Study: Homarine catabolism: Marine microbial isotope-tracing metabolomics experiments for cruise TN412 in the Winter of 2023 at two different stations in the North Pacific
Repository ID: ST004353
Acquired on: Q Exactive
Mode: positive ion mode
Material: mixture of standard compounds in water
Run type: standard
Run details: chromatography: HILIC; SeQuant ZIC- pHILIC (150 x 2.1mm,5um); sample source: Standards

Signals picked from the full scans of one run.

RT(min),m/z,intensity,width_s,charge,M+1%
5.36,96.081,9.8e4,81,-,-
5.36,353.936,8.4e4,43,-,-
5.36,432.103,5.9e4,21,-,-
5.36,131.118,5.9e4,31,-,-
5.36,217.107,5.3e4,51,-,-
5.36,178.123,4.9e4,18,-,-
5.37,136.146,1.2e5,8,-,-
5.37,444.096,7.1e4,14,-,-
5.37,135.979,6.0e4,15,-,-
5.37,112.062,5.9e4,11,-,-
5.37,115.095,3.5e4,5,-,-
5.39,114.119,1.9e5,125,-,-
5.39,177.088,1.4e5,16,-,-
5.39,135.054,5.6e4,9,-,-
5.40,347.150,9.2e4,18,-,-
5.40,112.051,7.6e4,7,-,-
5.40,235.080,5.6e4,20,-,-
5.40,420.145,4.2e4,15,-,-
5.43,82.014,2.7e4,7,-,-
5.45,138.069,1.0e5,5,-,-
5.45,105.045,5.0e4,9,-,-
5.45,112.200,4.2e4,14,-,-
5.48,362.093,5.2e4,8,-,-
5.48,384.358,3.9e4,8,-,-
5.50,126.091,3.5e4,10,-,-
5.51,499.101,9.8e4,14,-,-
5.51,174.113,5.6e4,26,-,-
5.51,75.101,4.8e4,12,-,-
5.53,316.189,4.4e4,9,-,-
5.54,249.121,2.2e5,13,-,-
5.54,492.324,4.3e4,18,-,-
5.54,108.056,2.6e4,5,-,-
5.56,189.076,4.8e4,9,-,-
5.56,106.053,4.5e4,12,-,-
5.56,168.946,3.0e4,9,-,-
5.56,158.154,2.8e4,8,-,-
5.57,115.095,4.1e4,18,-,-
5.57,98.985,2.8e4,9,-,-
5.60,233.151,5.0e4,7,-,-
5.60,117.103,4.3e4,11,-,-
